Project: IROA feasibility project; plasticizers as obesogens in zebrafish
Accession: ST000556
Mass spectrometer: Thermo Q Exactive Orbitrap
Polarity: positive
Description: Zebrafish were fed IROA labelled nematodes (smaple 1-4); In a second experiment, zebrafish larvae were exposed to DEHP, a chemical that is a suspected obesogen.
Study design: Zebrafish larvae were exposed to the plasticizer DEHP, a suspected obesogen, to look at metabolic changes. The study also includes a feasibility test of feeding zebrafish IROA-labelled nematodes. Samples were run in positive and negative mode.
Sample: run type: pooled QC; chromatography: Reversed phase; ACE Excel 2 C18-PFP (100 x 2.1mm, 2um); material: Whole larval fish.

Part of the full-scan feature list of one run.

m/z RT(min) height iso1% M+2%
140.057 0.06 3.2e5 - -
174.953 0.06 1.4e6 - -
131.929 0.06 1.2e6 - -
103.955 0.06 3.2e5 - -
155.973 0.06 2.9e5 - -
121.966 0.06 1.7e5 - -
119.523 0.06 1.5e5 - -
200.995 0.06 1.1e6 - -
247.166 0.06 6.8e5 - -
407.754 0.06 5.1e5 - -
171.959 0.06 4.9e5 - -
124.087 0.06 1.1e6 - -
166.097 0.06 3.9e5 - -
242.284 0.06 3.6e5 - -
85.076 0.06 2.4e5 - -
130.533 0.06 1.4e5 - -
143.081 0.06 1.4e5 - -
138.995 0.07 1.3e6 - -
163.990 0.07 8.1e5 11 -
117.028 0.07 8.0e5 - -
131.533 0.07 5.5e5 - -
117.139 0.07 5.4e5 - -
154.486 0.07 5.1e5 - -
104.107 0.07 4.9e5 - -
91.008 0.07 3.4e5 - -
168.988 0.07 2.7e5 - -
92.503 0.07 2.7e5 - -
205.017 0.07 2.6e5 - -
132.531 0.07 2.6e5 - -
96.960 0.07 2.5e5 - -
91.006 0.07 2.5e5 - -
78.501 0.07 2.4e5 - -
147.477 0.07 1.7e5 - -
116.107 0.07 1.6e5 - -
118.028 0.07 1.4e5 - -
96.515 0.07 1.4e5 - -
125.071 0.07 1.4e5 - -
148.474 0.07 1.4e6 - -
100.011 0.07 1.2e6 - -
101.508 0.07 1.0e6 - -
286.891 0.07 8.8e5 - -
136.966 0.07 8.7e5 - -
139.988 0.07 8.0e5 - -
131.974 0.07 7.7e5 - -
78.999 0.07 7.2e5 - -
108.518 0.07 6.3e5 - -
147.976 0.07 5.8e5 - -
105.520 0.07 5.7e5 - -
224.011 0.07 5.5e5 - -
145.954 0.07 5.4e5 - -
100.932 0.07 5.3e5 - -
158.972 0.07 5.0e5 - -
107.517 0.07 5.0e5 - -
127.961 0.07 4.9e5 - -
82.537 0.07 4.9e5 - -
157.479 0.07 4.8e5 - -
327.917 0.07 4.7e5 - -
77.001 0.07 4.7e5 - -
305.898 0.07 4.6e5 - -
153.993 0.07 4.6e5 - -
137.987 0.07 4.5e5 - -
300.920 0.07 4.4e5 - -
152.995 0.07 4.0e5 - -
163.490 0.07 3.8e5 - -
72.937 0.07 3.7e5 - -
285.893 0.07 3.4e5 - -
185.982 0.07 3.2e5 - -
102.509 0.07 3.1e5 - -
259.893 0.07 3.0e5 - -
234.956 0.07 2.9e5 - -
171.149 0.07 2.9e5 - -
114.964 0.07 2.8e5 - -
113.518 0.07 2.8e5 - -
326.919 0.07 2.7e5 - -
246.861 0.07 2.7e5 - -
201.990 0.07 2.6e5 - -
136.468 0.07 2.5e5 - -
79.996 0.07 2.4e5 - -
138.495 0.07 2.4e5 - -
119.025 0.07 2.2e5 - -
157.974 0.07 2.2e5 - -
142.991 0.07 2.2e5 - -
138.980 0.07 2.0e5 - -
158.002 0.07 2.0e5 - -
226.012 0.07 1.9e5 - -
86.506 0.07 1.8e5 - -
145.972 0.07 1.7e5 - -
96.972 0.07 1.7e5 - -
117.959 0.07 1.6e5 - -
87.506 0.07 1.5e5 - -
129.979 0.07 1.5e5 - -
126.988 0.07 1.5e5 - -
88.004 0.07 1.4e5 - -
108.015 0.07 1.4e5 - -
162.998 0.07 6.5e5 - -
147.970 0.07 2.7e5 - -
193.929 0.07 2.5e5 - -
130.522 0.07 2.2e5 - -
199.987 0.08 6.0e5 - -
119.013 0.08 3.8e5 - -
131.081 0.08 3.2e5 - -
156.966 0.08 1.7e5 - -
126.972 0.08 1.6e5 - -
149.988 0.08 1.5e5 - -
128.971 0.08 1.4e5 - -
90.055 0.08 5.3e5 - -
195.993 0.08 1.6e5 - -
167.998 0.08 1.5e5 - -
118.086 0.09 1.1e6 5 -
143.040 0.11 1.8e5 - -
148.977 0.12 7.0e5 2 1
176.972 0.16 4.1e5 - -
74.060 0.17 3.4e5 - -
94.005 0.17 2.5e5 - -
186.956 0.19 1.8e5 - -
119.081 0.25 1.6e5 - -
99.055 0.28 1.4e5 - -
116.053 0.36 2.4e5 - -
159.969 0.37 1.4e6 - -
88.076 0.53 1.4e5 - -
122.019 0.53 2.1e5 - -
98.984 0.55 2.2e5 - -
120.024 0.55 1.8e5 - -
139.982 0.56 6.4e5 - -
82.517 0.58 1.4e5 - -
90.502 0.58 1.8e5 - -
89.035 0.58 1.6e5 - -
97.029 0.59 2.6e5 - -
97.534 0.59 3.3e5 - -
90.020 0.59 1.7e5 - -
102.535 0.59 2.8e5 - -
108.536 0.59 1.8e5 - -
100.024 0.60 1.3e6 13 18
83.060 0.60 7.5e5 - -
130.965 0.60 7.1e5 - -
91.024 0.60 6.5e5 - -
123.040 0.60 4.7e5 - -
120.981 0.60 3.7e5 - -
84.038 0.60 3.6e5 - -
107.001 0.60 3.5e5 - -
71.029 0.60 3.0e5 - -
195.025 0.60 2.9e5 - -
147.025 0.60 2.5e5 - -
92.541 0.60 2.4e5 - -
147.989 0.60 2.2e5 - -
89.545 0.60 2.1e5 - -
115.494 0.60 1.4e5 - -
82.014 0.60 1.4e6 3 22
136.008 0.60 8.3e5 - -
132.998 0.60 6.4e5 13 33
218.984 0.60 6.4e5 - -
162.007 0.60 5.4e5 - -
82.022 0.60 4.3e5 - -
94.545 0.60 3.6e5 - -
243.996 0.60 3.1e5 - -
142.035 0.60 2.9e5 - -
88.990 0.60 2.8e5 - -
133.983 0.60 2.3e5 - -
265.014 0.60 2.2e5 - -
146.508 0.60 2.1e5 - -
220.981 0.60 1.9e5 - -
240.967 0.60 1.8e5 - -
170.040 0.60 1.7e5 - -
273.955 0.60 1.5e5 - -
165.051 0.60 1.4e5 - -
260.010 0.60 1.4e5 - -
141.006 0.60 1.3e5 - -
137.007 0.60 1.3e5 - -
117.991 0.60 1.3e5 - -
241.999 0.60 1.2e6 - -
198.940 0.60 3.8e5 17 -
144.992 0.60 3.7e5 - -
223.989 0.60 3.6e5 - -
185.023 0.60 3.5e5 - -
111.039 0.60 3.0e5 - -
70.514 0.60 2.8e5 - -
74.531 0.60 2.7e5 - -
200.973 0.60 2.4e5 - -
187.986 0.60 1.9e5 - -
124.024 0.60 1.8e5 - -
91.542 0.61 1.3e6 - -
83.060 0.61 8.4e5 - -
100.033 0.61 8.1e5 - -
101.527 0.61 4.2e5 - -
142.989 0.61 3.8e5 - -
127.003 0.61 3.6e5 - -
114.987 0.61 3.5e5 10 18
100.029 0.61 2.5e5 - -
88.525 0.61 2.5e5 - -
172.008 0.61 2.4e5 - -
88.521 0.61 1.9e5 - -
72.009 0.61 1.6e5 - -
211.002 0.61 1.6e5 - -
118.035 0.61 1.6e5 - -
92.043 0.61 1.4e5 - -
171.991 0.61 9.7e5 5 -
79.520 0.61 6.5e5 - -
91.524 0.61 4.4e5 - -
158.012 0.61 4.0e5 - -
95.044 0.61 3.7e5 - -
